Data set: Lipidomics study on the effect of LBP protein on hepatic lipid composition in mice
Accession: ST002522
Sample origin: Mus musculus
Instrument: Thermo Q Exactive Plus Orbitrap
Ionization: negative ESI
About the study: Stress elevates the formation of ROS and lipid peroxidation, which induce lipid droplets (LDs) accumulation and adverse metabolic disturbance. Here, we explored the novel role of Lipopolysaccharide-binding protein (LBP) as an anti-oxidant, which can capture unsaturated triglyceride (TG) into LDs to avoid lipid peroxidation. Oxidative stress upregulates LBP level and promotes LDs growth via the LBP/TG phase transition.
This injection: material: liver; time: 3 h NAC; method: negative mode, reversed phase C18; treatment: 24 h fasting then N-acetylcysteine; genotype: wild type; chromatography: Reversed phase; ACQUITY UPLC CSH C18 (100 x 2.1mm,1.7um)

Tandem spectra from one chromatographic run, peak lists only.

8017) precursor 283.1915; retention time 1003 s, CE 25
strong (>30%): 283.1939
medium (5-30%): 111.0438 215.0095 265.1809

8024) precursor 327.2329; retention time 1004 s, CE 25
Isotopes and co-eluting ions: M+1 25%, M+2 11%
strong (>30%): 75.0074 283.2423 301.2191

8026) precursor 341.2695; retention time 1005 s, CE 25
strong (>30%): 75.0076 283.2639 297.2425 301.2104
medium (5-30%): 89.0231 119.1168 179.0550 184.7875 229.9870 281.0894

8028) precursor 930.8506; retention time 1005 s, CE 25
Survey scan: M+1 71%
strong (>30%): 255.2328
medium (5-30%): 279.2322 301.2207
weak (<5%): 228.7832

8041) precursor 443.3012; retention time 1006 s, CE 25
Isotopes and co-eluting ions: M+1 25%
strong (>30%): 85.7705 113.0234 255.2301
medium (5-30%): 229.9480

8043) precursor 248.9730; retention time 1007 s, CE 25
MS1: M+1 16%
strong (>30%): 248.9728
medium (5-30%): 112.9845

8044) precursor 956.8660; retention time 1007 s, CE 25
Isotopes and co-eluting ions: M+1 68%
strong (>30%): 281.2483
weak (<5%): 283.2640

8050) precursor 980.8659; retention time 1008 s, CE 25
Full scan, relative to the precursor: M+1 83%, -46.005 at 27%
strong (>30%): 301.2211 303.2319
medium (5-30%): 75.0058 129.1568 358.9428 533.9722 548.7781 550.5980

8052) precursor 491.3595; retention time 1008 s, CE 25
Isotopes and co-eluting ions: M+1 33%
strong (>30%): 122.9610 126.2221 170.6267 206.2950 231.2887 268.6453

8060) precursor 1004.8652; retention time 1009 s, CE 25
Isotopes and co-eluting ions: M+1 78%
strong (>30%): 113.9505 144.0833 253.8506 285.3402 327.2320 331.3365 641.3090 888.2363

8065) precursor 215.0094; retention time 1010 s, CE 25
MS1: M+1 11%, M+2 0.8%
strong (>30%): 215.0093
weak (<5%): 214.9609 214.9705 215.0483 215.0586 215.1277

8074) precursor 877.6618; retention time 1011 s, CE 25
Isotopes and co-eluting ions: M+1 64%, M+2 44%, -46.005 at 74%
strong (>30%): 144.8897 301.2297 332.3202 676.7875 699.5594 741.5971

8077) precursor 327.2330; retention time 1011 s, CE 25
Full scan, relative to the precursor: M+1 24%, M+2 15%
strong (>30%): 283.2424
medium (5-30%): 75.0077 195.0746

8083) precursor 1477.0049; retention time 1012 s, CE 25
strong (>30%): 110.9312 200.0963 207.2620 279.2330 301.2366 352.3148 372.8126

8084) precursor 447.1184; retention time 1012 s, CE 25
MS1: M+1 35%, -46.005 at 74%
strong (>30%): 301.2144 352.0835 355.7744 401.1132
medium (5-30%): 118.9392

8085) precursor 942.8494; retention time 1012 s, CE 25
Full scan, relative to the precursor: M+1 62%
strong (>30%): 181.2134 200.8952 214.8631 214.8856 279.2314 464.8032 522.9568 671.8298

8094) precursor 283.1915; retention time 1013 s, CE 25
strong (>30%): 283.1956
medium (5-30%): 183.1940 221.1908 239.2010 257.7264 265.1820

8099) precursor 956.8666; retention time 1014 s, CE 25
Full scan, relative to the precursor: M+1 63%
strong (>30%): 279.2322 281.2487
medium (5-30%): 197.1990 229.1494 775.5743

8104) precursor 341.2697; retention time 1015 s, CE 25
strong (>30%): 75.0077 89.0233 101.0233 179.0554 283.2638 297.2444
medium (5-30%): 110.9387 113.0237 119.0336 230.1941 281.0881 298.7755 341.2710

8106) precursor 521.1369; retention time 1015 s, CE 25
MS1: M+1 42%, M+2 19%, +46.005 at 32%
strong (>30%): 301.2173 437.0392 461.0800 479.0883
medium (5-30%): 156.9467 236.9065 242.9413 411.1818

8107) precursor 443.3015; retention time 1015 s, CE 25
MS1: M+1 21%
strong (>30%): 113.0236 301.2168
medium (5-30%): 85.8838 97.0937 191.7813

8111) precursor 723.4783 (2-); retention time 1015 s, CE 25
strong (>30%): 279.2327
medium (5-30%): 152.9948 280.2356 415.2257

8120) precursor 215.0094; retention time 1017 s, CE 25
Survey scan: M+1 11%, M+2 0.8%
strong (>30%): 215.0093
weak (<5%): 214.9600 215.0484 215.0573 215.1277

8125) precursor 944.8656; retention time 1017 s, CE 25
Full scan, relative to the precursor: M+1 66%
strong (>30%): 281.2485
medium (5-30%): 301.2327

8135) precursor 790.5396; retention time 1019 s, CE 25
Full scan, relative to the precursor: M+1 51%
strong (>30%): 283.2704 327.2314 790.5322
medium (5-30%): 79.9659 228.9075 255.2322 301.2099 397.3805

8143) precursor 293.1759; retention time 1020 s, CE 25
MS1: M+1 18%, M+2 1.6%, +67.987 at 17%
strong (>30%): 193.1589 221.1542 236.1050 293.1769
medium (5-30%): 208.0643 220.1463 249.1853

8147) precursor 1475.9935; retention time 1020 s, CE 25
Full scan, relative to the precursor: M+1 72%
strong (>30%): 279.2336 301.2221 415.2237 1475.9995
medium (5-30%): 78.9576 121.8312 152.9951 241.7673 307.2653 361.9026 723.4865

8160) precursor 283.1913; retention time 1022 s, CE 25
strong (>30%): 283.1946
medium (5-30%): 85.1025 95.1188 184.0771 215.8904 239.1997 265.1802

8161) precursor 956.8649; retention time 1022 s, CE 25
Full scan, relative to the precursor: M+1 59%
strong (>30%): 91.1205 110.9426 279.2333 281.2481 301.2290

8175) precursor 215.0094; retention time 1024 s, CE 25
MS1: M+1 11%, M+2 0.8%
strong (>30%): 215.0092
weak (<5%): 214.9608 214.9704 215.0483 215.0584 215.1271

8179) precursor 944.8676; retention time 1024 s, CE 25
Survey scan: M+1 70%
strong (>30%): 281.2477 301.2305
medium (5-30%): 110.9409 228.1492 365.4238 416.2260

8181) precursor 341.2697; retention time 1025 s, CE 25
strong (>30%): 75.0076 283.2648 297.2434 301.2091
medium (5-30%): 89.0234 179.0552 264.7478 301.2486 312.1827 341.2707

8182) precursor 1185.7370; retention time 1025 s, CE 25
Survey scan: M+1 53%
strong (>30%): 78.9579 152.9946 279.2328 301.2333 415.2255 433.2369 695.4650 1185.7324
medium (5-30%): 110.9317 331.8380 436.1218 522.1760 723.7854

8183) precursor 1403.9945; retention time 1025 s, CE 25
strong (>30%): 78.9579 152.9951 255.2331 281.2490 301.2119 409.2408 673.4856
medium (5-30%): 245.8934 301.2464 391.2246 1094.9884

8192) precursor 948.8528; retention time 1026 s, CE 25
strong (>30%): 255.2336 301.2157 626.3545 719.3275

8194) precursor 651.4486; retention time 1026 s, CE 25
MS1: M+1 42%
strong (>30%): 114.8941 193.0634 272.2337 301.2210 316.1484 383.2507

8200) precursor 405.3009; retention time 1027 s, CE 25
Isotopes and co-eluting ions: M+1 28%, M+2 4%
strong (>30%): 149.0598 255.2329 331.2675
medium (5-30%): 125.0601 167.0710 345.2796 359.0650
weak (<5%): 202.9294 301.2261

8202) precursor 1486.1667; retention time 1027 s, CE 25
strong (>30%): 78.9580 146.0773 435.4389 561.9781 574.9274 1316.9834

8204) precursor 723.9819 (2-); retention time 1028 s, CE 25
strong (>30%): 279.2329
medium (5-30%): 152.9949 280.2346 281.2490 283.2637 301.2334 378.8871 415.2254 1039.0947
weak (<5%): 121.5302 179.0130 180.1736 251.5652 263.0529

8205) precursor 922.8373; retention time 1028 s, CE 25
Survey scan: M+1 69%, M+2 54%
strong (>30%): 246.2764 301.2077 301.2415 411.3254 488.3575 598.3879

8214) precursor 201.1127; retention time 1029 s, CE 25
strong (>30%): 201.1126
medium (5-30%): 139.0755 139.1119 157.0861 158.8922 183.1022
weak (<5%): 97.0286 99.9245 112.9386 122.1446 137.9921 155.1435 183.0656 189.9981

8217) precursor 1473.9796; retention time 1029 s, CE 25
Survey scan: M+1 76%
strong (>30%): 152.9961 279.2336 1473.9800
medium (5-30%): 121.0645 234.1607 281.2499 367.3528 415.2263 985.9316 1169.1390 1322.9946

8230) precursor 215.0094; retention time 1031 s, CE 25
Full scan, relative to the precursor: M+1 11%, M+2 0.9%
strong (>30%): 215.0092
weak (<5%): 214.7825 214.9611 214.9703 215.0481 215.0587 215.1273

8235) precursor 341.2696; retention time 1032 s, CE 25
strong (>30%): 75.0077 283.2637 297.2423 301.2032
medium (5-30%): 83.0742 89.0234 113.0229 179.0547 239.0405 249.9886 281.0883 301.2425 341.2732

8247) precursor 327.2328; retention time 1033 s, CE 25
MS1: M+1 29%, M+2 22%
strong (>30%): 75.0075 110.9308 283.2429 301.2194

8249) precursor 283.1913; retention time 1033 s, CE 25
strong (>30%): 283.1945
medium (5-30%): 95.0463 146.0746 169.9373 221.1898 265.1806

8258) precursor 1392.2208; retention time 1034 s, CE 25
strong (>30%): 230.7646 277.9948 436.9314 699.6946 877.5656

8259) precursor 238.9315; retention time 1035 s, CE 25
strong (>30%): 102.9556 195.1384
medium (5-30%): 79.9840 112.9846 127.0923 171.0116 195.1021 206.8999 223.0283 226.1710

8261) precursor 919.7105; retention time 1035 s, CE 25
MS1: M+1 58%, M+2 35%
strong (>30%): 741.6075 873.7093
medium (5-30%): 79.9769 231.2923 624.3638

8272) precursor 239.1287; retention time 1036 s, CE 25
strong (>30%): 102.9557 195.1383 239.1278
medium (5-30%): 110.9258 151.1109 154.0631 181.0512 195.1015 223.0266 230.0840

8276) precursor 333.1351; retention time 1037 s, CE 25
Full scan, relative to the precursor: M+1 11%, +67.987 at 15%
strong (>30%): 265.1472
medium (5-30%): 112.9847
weak (<5%): 229.8657
